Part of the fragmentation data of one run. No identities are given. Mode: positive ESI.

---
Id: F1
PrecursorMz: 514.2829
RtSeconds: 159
peak_mz: [70.013, 86.048, 127.047, 132.063, 155.047, 159.043, 169.102, 183.120, 187.042, 197.100, 229.130, 243.112, 244.110, 254.129, 256.109, 261.123, 266.095, 284.106, 285.109, 302.118, 318.149, 351.190, 355.185, 383.182, 397.201, 415.211, 416.214, 514.284]
h: [228, 68, 132, 70, 669, 117, 253, 171, 238, 266, 78, 344, 63, 98, 196, 80, 125, 887, 135, 144, 117, 110, 75, 168, 73, 999, 238, 346]

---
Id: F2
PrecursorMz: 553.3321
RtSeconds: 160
peak_mz: [70.013, 130.011, 147.041, 169.102, 183.120, 197.101, 211.118, 212.122, 227.078, 244.107, 245.110, 292.184, 310.197, 343.184, 440.242, 553.333]
h: [47, 29, 194, 31, 149, 33, 274, 37, 54, 999, 128, 22, 44, 33, 25, 113]

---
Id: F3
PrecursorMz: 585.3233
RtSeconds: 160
peak_mz: [70.013, 86.049, 131.080, 183.083, 183.120, 197.100, 198.098, 199.080, 200.084, 208.072, 215.115, 225.099, 226.095, 227.079, 228.082, 229.094, 242.127, 245.090, 247.107, 326.158, 344.169, 345.172, 355.149, 356.133, 454.225, 472.235, 473.223, 585.324]
h: [71, 151, 167, 40, 48, 32, 35, 352, 40, 46, 40, 59, 106, 614, 71, 267, 122, 37, 132, 56, 999, 195, 33, 36, 31, 69, 48, 63]

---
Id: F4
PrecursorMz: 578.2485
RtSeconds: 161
peak_mz: [86.049, 102.010, 104.009, 116.029, 127.048, 132.064, 136.038, 155.050, 175.059, 199.044, 201.096, 203.058, 217.056, 217.094, 227.042, 229.094, 230.099, 233.071, 245.055, 247.105, 261.069, 300.139, 314.155, 332.114, 358.149, 376.107, 376.161, 447.148]
h: [135, 88, 116, 104, 768, 229, 238, 81, 999, 103, 233, 500, 162, 112, 140, 664, 74, 112, 246, 245, 135, 364, 134, 119, 117, 112, 109, 113]

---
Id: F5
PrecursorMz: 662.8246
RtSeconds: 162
peak_mz: [86.048, 110.029, 116.029, 185.063, 203.075, 204.077, 230.090, 231.074, 235.096, 245.055, 247.054, 253.109, 318.097, 346.111, 358.150, 475.161, 494.269, 547.775, 548.276, 588.249, 591.294, 605.292, 605.794, 606.295, 609.335, 614.298, 622.330, 662.826]
h: [68, 246, 229, 93, 725, 67, 70, 416, 113, 206, 74, 271, 115, 319, 66, 212, 69, 92, 69, 67, 102, 221, 121, 69, 83, 82, 74, 999]

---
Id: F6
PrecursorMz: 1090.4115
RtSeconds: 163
peak_mz: [230.091, 245.090, 316.134, 376.106, 415.211, 417.191, 447.184, 472.234, 546.238, 560.269, 576.231, 628.333, 642.347, 644.223, 645.253, 742.400, 746.307, 788.419, 789.421, 792.315, 857.348, 875.348, 973.332, 974.424, 992.436, 993.437, 994.440, 1090.415]
h: [105, 119, 273, 125, 319, 125, 144, 379, 179, 308, 312, 150, 203, 102, 188, 114, 207, 277, 123, 159, 122, 224, 216, 119, 650, 247, 134, 999]

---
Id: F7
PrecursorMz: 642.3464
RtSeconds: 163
peak_mz: [70.013, 115.045, 118.045, 143.082, 198.096, 226.094, 227.097, 229.094, 230.091, 241.059, 258.088, 268.146, 327.152, 355.149, 356.151, 357.164, 358.155, 373.161, 375.176, 454.223, 455.208, 456.210, 472.235, 473.238, 474.239, 497.266, 525.263, 642.347]
h: [70, 113, 52, 58, 202, 793, 104, 49, 25, 36, 67, 25, 34, 386, 71, 137, 40, 32, 97, 47, 157, 38, 999, 245, 39, 26, 57, 35]

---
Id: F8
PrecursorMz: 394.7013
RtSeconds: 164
peak_mz: [70.013, 83.996, 86.048, 102.011, 112.044, 120.040, 130.011, 132.064, 157.074, 197.101, 199.080, 213.098, 215.114, 227.079, 229.131, 241.061, 241.106, 242.110, 243.112, 244.113, 258.135, 269.105, 286.133, 287.135, 354.201, 371.229, 372.231, 382.200]
h: [131, 440, 720, 559, 203, 105, 161, 761, 210, 408, 137, 188, 100, 209, 106, 75, 732, 104, 510, 77, 408, 437, 999, 124, 161, 989, 225, 135]

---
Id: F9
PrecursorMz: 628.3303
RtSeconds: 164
peak_mz: [70.013, 127.048, 132.064, 141.066, 155.047, 159.043, 169.065, 186.094, 187.042, 197.101, 214.093, 243.112, 244.113, 256.109, 261.124, 284.106, 285.109, 300.139, 302.118, 318.151, 369.202, 397.199, 415.210, 416.213, 417.216]
h: [46, 40, 34, 25, 213, 20, 31, 167, 84, 37, 42, 159, 23, 72, 54, 490, 67, 21, 60, 64, 26, 53, 999, 211, 31]

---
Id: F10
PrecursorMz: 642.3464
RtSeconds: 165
peak_mz: [70.013, 115.045, 118.045, 143.082, 198.096, 199.099, 226.094, 227.097, 229.094, 230.091, 241.059, 258.087, 327.152, 338.121, 355.149, 356.151, 357.164, 358.153, 373.160, 375.176, 454.224, 455.208, 456.211, 472.235, 473.238, 474.241, 525.264, 642.348]
h: [81, 122, 60, 67, 223, 25, 848, 110, 52, 30, 38, 73, 35, 25, 397, 77, 146, 45, 37, 102, 45, 158, 39, 999, 245, 38, 56, 34]

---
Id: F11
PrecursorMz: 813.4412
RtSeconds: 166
peak_mz: [183.119, 187.042, 199.081, 211.118, 217.093, 218.097, 244.107, 268.146, 286.122, 294.164, 312.176, 313.179, 318.151, 319.154, 383.182, 387.178, 496.273, 498.251, 510.287, 528.300, 529.303, 530.304, 569.327, 579.313, 597.324, 598.327, 627.372, 813.442]
h: [190, 70, 46, 279, 450, 43, 55, 56, 126, 176, 916, 162, 452, 65, 133, 51, 135, 95, 76, 999, 286, 47, 65, 76, 563, 180, 52, 248]

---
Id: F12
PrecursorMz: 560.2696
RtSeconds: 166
peak_mz: [70.013, 86.048, 120.040, 141.066, 142.069, 157.101, 169.065, 170.069, 217.057, 217.108, 244.108, 245.091, 246.095, 298.137, 316.150, 392.172, 393.175, 413.209, 489.231, 560.270]
h: [76, 22, 125, 252, 29, 22, 395, 36, 24, 78, 21, 999, 120, 36, 83, 92, 20, 20, 28, 104]

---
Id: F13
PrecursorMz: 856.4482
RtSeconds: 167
peak_mz: [155.048, 186.094, 214.093, 247.107, 256.109, 284.106, 285.109, 300.139, 369.202, 370.205, 397.198, 398.202, 399.208, 468.276, 496.272, 497.232, 497.273, 582.323, 610.320, 611.321, 625.320, 643.331, 644.334, 645.336, 709.392, 710.394, 856.449]
h: [49, 80, 58, 31, 35, 494, 68, 25, 164, 33, 480, 104, 27, 63, 251, 63, 60, 24, 117, 44, 35, 999, 339, 67, 77, 32, 227]

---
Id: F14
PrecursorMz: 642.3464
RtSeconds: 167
peak_mz: [70.013, 115.045, 118.045, 143.082, 198.096, 199.081, 226.094, 227.079, 229.094, 229.130, 230.092, 241.059, 247.106, 256.122, 258.089, 284.118, 314.156, 355.149, 356.136, 357.164, 358.150, 375.176, 455.207, 456.209, 472.235, 473.226, 474.227, 525.264]
h: [116, 143, 81, 99, 264, 149, 945, 279, 123, 69, 50, 51, 58, 51, 66, 55, 62, 436, 203, 159, 76, 117, 215, 50, 999, 464, 101, 51]

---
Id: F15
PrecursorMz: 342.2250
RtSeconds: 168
peak_mz: [70.013, 86.049, 98.015, 116.030, 183.119, 197.100, 229.131, 230.134]
h: [226, 161, 22, 53, 87, 28, 999, 99]

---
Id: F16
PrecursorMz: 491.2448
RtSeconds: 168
peak_mz: [70.013, 72.029, 102.011, 120.040, 166.054, 181.067, 199.080, 201.096, 202.099, 209.066, 217.109, 229.094, 263.119, 264.122, 265.125]
h: [160, 46, 58, 35, 76, 74, 23, 199, 25, 58, 25, 67, 999, 180, 20]

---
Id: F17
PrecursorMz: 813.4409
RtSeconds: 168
peak_mz: [116.029, 155.048, 183.119, 211.117, 217.093, 229.131, 230.089, 244.107, 245.111, 284.106, 286.124, 294.165, 302.133, 312.176, 313.181, 318.151, 321.167, 383.182, 397.199, 417.205, 440.244, 487.285, 496.272, 517.300, 528.301, 529.302, 597.325, 813.440]
h: [127, 233, 177, 260, 306, 235, 178, 999, 128, 282, 137, 143, 430, 717, 132, 383, 210, 271, 237, 401, 442, 188, 372, 215, 710, 250, 463, 609]

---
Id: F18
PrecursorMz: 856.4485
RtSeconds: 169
peak_mz: [155.048, 186.095, 214.093, 229.131, 247.107, 256.108, 284.106, 285.109, 300.139, 369.202, 370.204, 397.198, 398.202, 399.208, 468.275, 496.272, 497.232, 497.274, 498.225, 610.320, 611.315, 625.319, 643.331, 644.335, 645.337, 709.392, 710.389, 856.448]
h: [46, 69, 47, 34, 32, 38, 457, 68, 21, 158, 31, 458, 103, 24, 53, 241, 55, 65, 22, 102, 53, 31, 999, 340, 71, 61, 37, 190]

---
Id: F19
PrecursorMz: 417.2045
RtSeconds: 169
peak_mz: [70.013, 116.029, 120.040, 127.048, 128.051, 155.048, 156.051, 217.109, 245.107, 263.120, 274.137, 302.134]
h: [127, 134, 185, 999, 73, 981, 87, 66, 21, 45, 41, 72]

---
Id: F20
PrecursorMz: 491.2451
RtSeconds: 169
peak_mz: [70.013, 72.029, 86.048, 102.011, 116.029, 120.040, 136.038, 166.054, 181.067, 183.119, 185.136, 199.080, 201.096, 209.067, 211.118, 213.098, 217.057, 217.108, 229.095, 233.105, 234.109, 261.103, 263.119, 264.122, 279.115, 374.195, 376.175, 489.263]
h: [195, 57, 57, 64, 85, 48, 173, 87, 69, 129, 31, 25, 196, 69, 149, 55, 22, 29, 72, 193, 24, 109, 999, 165, 96, 33, 32, 26]

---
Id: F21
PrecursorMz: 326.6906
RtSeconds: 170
peak_mz: [70.013, 72.029, 83.996, 86.048, 104.010, 115.044, 120.040, 130.011, 132.993, 147.041, 148.044, 166.055, 169.102, 170.104, 183.119, 185.135, 186.140, 191.119, 197.101, 211.118, 213.134, 227.079, 228.082, 244.107, 245.110, 282.201, 310.197, 325.109]
h: [286, 138, 38, 246, 38, 43, 123, 231, 32, 554, 33, 36, 426, 47, 71, 452, 44, 39, 178, 86, 257, 276, 43, 999, 110, 45, 82, 57]

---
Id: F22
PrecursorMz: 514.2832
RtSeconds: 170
peak_mz: [70.013, 72.029, 159.043, 183.120, 187.042, 229.095, 229.131, 230.135, 241.096]
h: [65, 37, 123, 40, 127, 21, 999, 118, 20]

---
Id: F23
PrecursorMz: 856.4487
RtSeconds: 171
peak_mz: [155.048, 186.095, 214.092, 229.131, 247.107, 256.109, 284.106, 285.110, 330.189, 369.202, 370.206, 397.199, 398.202, 468.274, 496.273, 497.233, 497.274, 498.223, 541.293, 610.319, 611.310, 625.319, 643.332, 644.335, 645.336, 709.389, 710.382, 856.449]
h: [48, 55, 39, 58, 40, 34, 500, 64, 32, 150, 32, 460, 100, 56, 254, 32, 54, 28, 36, 70, 76, 33, 999, 334, 70, 45, 50, 159]

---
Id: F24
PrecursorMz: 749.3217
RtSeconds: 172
peak_mz: [101.027, 102.010, 110.028, 116.029, 227.080, 229.132, 240.076, 253.108, 282.090, 310.088, 328.209, 332.132, 340.120, 344.169, 345.169, 421.127, 439.138, 440.141, 456.168, 549.193, 567.205, 576.265, 662.826, 663.331, 726.860, 727.358, 746.379, 747.380]
h: [230, 229, 389, 345, 237, 294, 256, 372, 843, 999, 221, 904, 260, 694, 334, 378, 887, 230, 242, 268, 462, 366, 485, 290, 301, 236, 636, 394]

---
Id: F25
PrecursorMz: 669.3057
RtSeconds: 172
peak_mz: [86.048, 175.089, 183.120, 185.135, 197.101, 203.075, 211.120, 213.134, 215.113, 216.116, 229.132, 243.112, 244.114, 304.145, 328.210, 356.206, 357.207, 393.164, 415.213, 427.284, 442.157, 442.659, 455.281, 456.285, 555.313, 556.315, 573.266, 669.305]
h: [103, 37, 46, 75, 39, 34, 64, 41, 294, 38, 89, 999, 133, 35, 35, 538, 111, 70, 43, 70, 197, 63, 168, 36, 132, 40, 39, 34]

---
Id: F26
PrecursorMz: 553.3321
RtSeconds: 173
peak_mz: [70.013, 86.049, 167.049, 183.120, 184.078, 195.049, 211.118, 212.077, 213.081, 229.131, 230.134, 239.117, 264.115, 267.114, 307.160, 308.145, 309.130, 310.132, 325.173, 326.159, 327.159, 343.184, 344.186, 423.218, 440.244, 441.248, 536.306, 553.332]
h: [88, 46, 56, 139, 95, 59, 151, 391, 48, 999, 137, 45, 29, 51, 33, 60, 155, 30, 205, 94, 23, 124, 24, 37, 211, 56, 34, 265]

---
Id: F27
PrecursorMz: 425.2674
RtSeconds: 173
peak_mz: [70.013, 72.029, 86.049, 98.016, 110.028, 112.034, 116.029, 126.016, 128.067, 169.102, 170.106, 171.117, 183.120, 184.123, 185.136, 197.101, 198.104, 199.115, 211.119, 212.120, 213.097, 215.114, 230.116, 263.119, 310.196, 311.200, 312.176, 425.269]
h: [280, 50, 162, 49, 42, 29, 289, 58, 42, 880, 90, 49, 671, 77, 36, 473, 67, 26, 999, 123, 45, 317, 31, 33, 164, 37, 122, 71]

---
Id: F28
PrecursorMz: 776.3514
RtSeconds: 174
peak_mz: [70.013, 136.039, 197.100, 203.076, 204.079, 225.099, 229.129, 230.088, 243.111, 244.071, 244.112, 245.093, 312.140, 318.114, 340.137, 341.140, 366.154, 383.183, 384.186, 411.179, 412.183, 413.187, 546.253, 547.257, 574.252, 575.252, 773.408, 774.413]
h: [36, 271, 55, 999, 123, 109, 61, 44, 70, 30, 32, 33, 30, 60, 621, 101, 118, 260, 60, 798, 164, 41, 97, 37, 167, 52, 69, 39]

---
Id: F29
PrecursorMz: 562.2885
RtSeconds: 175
peak_mz: [70.013, 104.009, 130.048, 141.030, 157.063, 175.077, 185.063, 203.075, 229.131, 230.134, 316.117, 360.183]
h: [58, 116, 51, 27, 24, 109, 202, 126, 999, 137, 45, 79]

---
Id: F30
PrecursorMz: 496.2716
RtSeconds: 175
peak_mz: [70.013, 71.016, 86.049, 120.040, 141.030, 155.048, 169.029, 183.046, 183.119, 184.123, 211.118, 231.143, 238.096, 240.149, 266.094, 267.097, 283.122, 328.209, 351.190, 352.192, 353.196, 379.187]
h: [345, 21, 23, 23, 22, 33, 75, 184, 936, 108, 79, 39, 143, 31, 999, 148, 31, 61, 867, 196, 30, 79]

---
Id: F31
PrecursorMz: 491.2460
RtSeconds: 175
peak_mz: [70.013, 118.045, 120.040, 121.044, 136.038, 183.083, 183.120, 199.080, 200.083, 213.098, 217.108, 218.112, 227.079, 228.081, 229.094, 229.131, 230.098, 230.135, 235.121, 245.105, 247.107, 266.094, 326.156, 344.168, 345.172, 351.189, 374.160, 491.246]
h: [396, 70, 615, 54, 448, 165, 149, 779, 96, 100, 393, 56, 866, 120, 597, 999, 80, 128, 153, 289, 207, 86, 105, 979, 187, 59, 144, 251]

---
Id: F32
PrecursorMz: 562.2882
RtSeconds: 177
peak_mz: [70.013, 86.049, 104.009, 130.047, 141.030, 175.076, 183.120, 185.063, 201.080, 203.076, 208.071, 213.097, 215.113, 229.131, 230.134, 243.110, 316.118, 360.183]
h: [67, 27, 115, 53, 25, 117, 20, 181, 20, 132, 23, 69, 22, 999, 131, 22, 48, 69]

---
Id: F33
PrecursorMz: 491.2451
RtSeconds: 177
peak_mz: [70.013, 86.049, 116.030, 120.040, 136.038, 155.083, 169.102, 183.083, 183.120, 199.080, 200.083, 200.112, 213.098, 217.108, 227.079, 228.082, 229.094, 229.131, 230.095, 230.134, 235.121, 245.105, 247.107, 326.156, 344.169, 345.171, 374.160, 491.245]
h: [468, 68, 124, 678, 342, 58, 60, 250, 104, 849, 97, 179, 206, 402, 946, 116, 651, 792, 84, 117, 108, 319, 217, 110, 999, 198, 106, 223]

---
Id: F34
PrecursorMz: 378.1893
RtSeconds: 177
peak_mz: [70.013, 86.049, 115.008, 115.045, 120.040, 125.032, 157.027, 167.049, 173.097, 175.040, 183.120, 184.078, 195.048, 201.096, 203.039, 211.117, 212.077, 213.081, 229.131, 230.133, 239.115, 244.108, 264.113, 300.101, 309.129, 310.132, 316.135, 354.153]
h: [507, 548, 72, 71, 72, 153, 387, 572, 89, 259, 109, 455, 226, 226, 310, 77, 899, 118, 999, 113, 89, 72, 73, 92, 382, 74, 147, 75]

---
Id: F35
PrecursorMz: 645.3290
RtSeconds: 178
peak_mz: [86.049, 104.009, 171.082, 175.077, 181.067, 199.080, 201.079, 209.066, 217.111, 218.114, 227.079, 229.077, 245.110, 288.174, 340.119, 341.122, 342.119, 342.172, 358.131, 359.134, 425.214, 426.217, 443.225, 453.210, 471.222, 510.234, 516.281, 645.330]
h: [124, 269, 50, 60, 130, 249, 99, 225, 350, 49, 225, 152, 76, 129, 999, 186, 55, 51, 290, 56, 337, 78, 54, 123, 117, 92, 64, 215]

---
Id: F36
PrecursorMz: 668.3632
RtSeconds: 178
peak_mz: [70.013, 167.050, 183.120, 184.079, 195.048, 201.095, 212.077, 213.081, 229.096, 229.131, 230.134, 264.114, 309.132, 326.157, 343.184, 377.207, 423.216, 440.243, 441.246, 538.260]
h: [55, 62, 20, 119, 54, 106, 576, 65, 40, 999, 128, 24, 59, 73, 86, 24, 48, 479, 110, 21]

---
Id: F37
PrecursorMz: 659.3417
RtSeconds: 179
peak_mz: [70.013, 86.048, 120.040, 169.102, 171.081, 217.108, 218.112, 229.131, 245.092, 246.094, 268.146, 316.149, 387.226, 392.172, 393.176, 415.225, 489.229, 490.233, 560.271, 657.327, 659.339]
h: [66, 22, 21, 21, 28, 229, 33, 47, 999, 133, 90, 25, 36, 61, 22, 30, 151, 39, 30, 65, 34]

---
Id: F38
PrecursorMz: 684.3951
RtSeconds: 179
peak_mz: [86.048, 116.029, 136.038, 169.102, 185.136, 197.101, 213.062, 215.113, 225.099, 229.131, 230.090, 231.074, 243.111, 244.114, 279.115, 291.152, 293.169, 312.176, 321.165, 328.207, 329.171, 340.137, 356.205, 357.208, 383.183, 411.178, 427.284, 455.278]
h: [146, 95, 176, 84, 70, 180, 48, 209, 101, 78, 687, 163, 999, 148, 60, 38, 40, 103, 63, 58, 61, 421, 525, 122, 122, 245, 68, 134]

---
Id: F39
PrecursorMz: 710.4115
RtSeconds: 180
peak_mz: [72.030, 86.048, 155.048, 169.102, 197.101, 199.080, 209.066, 215.114, 216.117, 227.079, 272.141, 273.144, 280.147, 308.144, 310.197, 326.156, 385.235, 393.240, 411.251, 421.236, 439.249, 440.251, 478.261, 479.265, 496.272, 497.276, 692.401, 710.412]
h: [107, 103, 175, 174, 145, 202, 194, 999, 118, 206, 596, 92, 423, 218, 87, 392, 316, 314, 91, 208, 340, 90, 292, 93, 368, 109, 90, 806]

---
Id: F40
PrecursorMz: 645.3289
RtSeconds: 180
peak_mz: [86.049, 104.009, 175.077, 181.067, 199.081, 201.078, 209.066, 217.112, 227.079, 229.077, 245.111, 264.115, 288.174, 340.119, 341.122, 342.119, 342.171, 358.132, 359.134, 425.214, 426.218, 443.227, 453.211, 471.221, 510.235, 516.281, 528.246, 645.329]
h: [126, 293, 49, 127, 235, 105, 210, 351, 211, 143, 86, 50, 106, 999, 171, 61, 55, 279, 53, 287, 77, 46, 109, 118, 75, 58, 46, 185]

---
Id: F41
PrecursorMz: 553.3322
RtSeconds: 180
peak_mz: [70.013, 86.048, 126.016, 155.084, 183.083, 195.084, 200.112, 201.115, 228.111, 229.131, 230.134, 325.173, 326.193, 327.196, 328.198]
h: [41, 29, 30, 42, 35, 41, 251, 34, 81, 685, 100, 28, 999, 197, 23]

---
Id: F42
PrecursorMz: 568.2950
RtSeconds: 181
peak_mz: [70.013, 86.048, 102.011, 155.048, 169.102, 170.104, 186.093, 187.080, 195.049, 197.101, 198.100, 213.061, 213.097, 226.094, 229.131, 230.090, 231.146, 241.059, 255.078, 284.106, 292.111, 328.208, 338.121, 339.125, 369.204, 397.198, 409.201, 437.197]
h: [167, 77, 56, 67, 999, 90, 76, 59, 69, 352, 62, 96, 48, 58, 70, 217, 96, 128, 58, 147, 65, 332, 388, 55, 51, 72, 136, 60]

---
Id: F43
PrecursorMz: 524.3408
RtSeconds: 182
peak_mz: [70.013, 72.029, 86.049, 116.029, 120.040, 136.038, 169.102, 170.105, 183.119, 185.135, 186.139, 197.101, 198.104, 211.118, 213.134, 214.137, 215.113, 217.108, 233.105, 245.107, 261.102, 263.119, 310.196, 311.199, 312.176, 313.179, 409.272, 425.268]
h: [112, 33, 63, 196, 28, 47, 999, 112, 23, 252, 31, 731, 87, 71, 256, 31, 90, 52, 43, 33, 44, 25, 189, 38, 198, 41, 26, 25]

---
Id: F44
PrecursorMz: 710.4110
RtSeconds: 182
peak_mz: [70.013, 72.029, 86.048, 155.047, 169.102, 197.101, 199.080, 209.065, 215.114, 216.116, 227.078, 229.131, 272.141, 280.147, 308.145, 310.196, 326.157, 326.193, 385.234, 393.240, 421.237, 439.248, 440.251, 478.261, 479.265, 496.272, 497.277, 710.412]
h: [75, 108, 152, 174, 155, 160, 212, 197, 999, 106, 225, 171, 588, 395, 244, 93, 398, 453, 267, 323, 216, 296, 88, 257, 79, 315, 103, 658]

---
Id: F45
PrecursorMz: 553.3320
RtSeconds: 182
peak_mz: [70.013, 86.049, 126.015, 155.084, 183.084, 195.085, 200.112, 201.113, 228.109, 229.131, 230.134, 325.172, 326.193, 327.196, 328.199]
h: [46, 35, 29, 35, 38, 31, 247, 23, 82, 727, 98, 29, 999, 191, 25]

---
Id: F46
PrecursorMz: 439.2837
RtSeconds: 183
peak_mz: [70.013, 86.049, 98.015, 110.028, 116.029, 126.016, 155.120, 183.119, 184.123, 211.118, 212.121, 229.131, 230.134, 324.214, 326.194, 327.196, 439.284]
h: [144, 137, 43, 28, 222, 36, 23, 999, 124, 907, 125, 217, 29, 118, 134, 24, 66]

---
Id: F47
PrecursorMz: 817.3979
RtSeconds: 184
peak_mz: [129.063, 148.026, 226.094, 228.147, 259.072, 277.085, 339.189, 353.133, 468.240, 482.183, 580.165, 581.327, 629.242, 630.245, 680.401, 681.401, 694.880, 695.407, 726.237, 727.222, 728.225, 728.314, 729.225, 768.410, 768.908, 808.498, 809.503, 817.398]
h: [191, 77, 87, 143, 200, 93, 78, 144, 155, 135, 146, 167, 598, 183, 182, 94, 64, 63, 75, 999, 327, 64, 95, 99, 106, 209, 102, 155]

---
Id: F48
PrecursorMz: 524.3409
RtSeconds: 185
peak_mz: [70.013, 86.048, 112.033, 116.029, 120.041, 136.038, 169.102, 170.105, 185.135, 197.101, 198.104, 211.117, 213.098, 213.134, 215.114, 217.108, 218.112, 232.095, 233.105, 234.108, 245.107, 261.104, 262.106, 263.119, 310.197, 312.177, 360.179, 408.182]
h: [217, 108, 108, 376, 300, 441, 999, 99, 252, 771, 84, 70, 105, 273, 95, 485, 86, 86, 370, 64, 346, 366, 64, 265, 199, 199, 107, 84]

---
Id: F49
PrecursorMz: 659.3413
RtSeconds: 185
peak_mz: [70.013, 120.040, 141.066, 169.065, 170.068, 199.080, 200.084, 217.109, 227.079, 228.082, 229.094, 245.104, 247.107, 298.137, 316.150, 317.153, 326.157, 344.168, 345.171, 346.172, 374.158, 413.209, 491.245, 492.248, 542.259, 588.302, 659.342]
h: [68, 128, 218, 380, 37, 179, 23, 77, 374, 42, 118, 91, 88, 65, 104, 24, 55, 999, 191, 26, 31, 44, 132, 37, 32, 47, 285]

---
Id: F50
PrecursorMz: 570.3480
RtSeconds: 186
peak_mz: [86.049, 116.029, 141.066, 155.047, 185.135, 186.095, 201.096, 213.098, 213.134, 215.113, 216.117, 230.090, 243.111, 244.115, 284.106, 312.140, 328.208, 342.188, 356.206, 357.209, 397.200, 427.283, 455.281]
h: [138, 85, 20, 27, 78, 75, 32, 44, 42, 362, 41, 25, 999, 135, 88, 25, 22, 23, 313, 65, 33, 28, 56]

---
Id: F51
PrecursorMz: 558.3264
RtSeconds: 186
peak_mz: [70.013, 126.016, 166.053, 167.086, 171.118, 195.085, 199.117, 229.131, 263.119, 264.122, 360.180, 361.183, 362.184]
h: [65, 49, 20, 25, 78, 48, 45, 25, 901, 167, 999, 224, 29]

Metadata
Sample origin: Xenorhabdus hominickii
Acquired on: impact HD
Study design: Four DSMZ bacterial strains were cultured in four DSMZ media at two temperatures and extracted with methanol or water by C18 SPE. The exometabolome was profiled by LC-MS/MS to validate the predicted ngercheumicin nonribosomal peptide cluster of Photobacterium galatheae.
Preparation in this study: Culture extracts by C18 SPE, resuspended in 80% methanol with amitriptyline standard; UltiMate 3000 UPLC, Kinetex C18 column (50x2.1 mm), Maxis Q-TOF, ESI positive, 5-100% acetonitrile gradient.
Sample: strain: DSM 17903; medium: DSMZ medium 535; setting: growth temperature 30 C; extract: water
Data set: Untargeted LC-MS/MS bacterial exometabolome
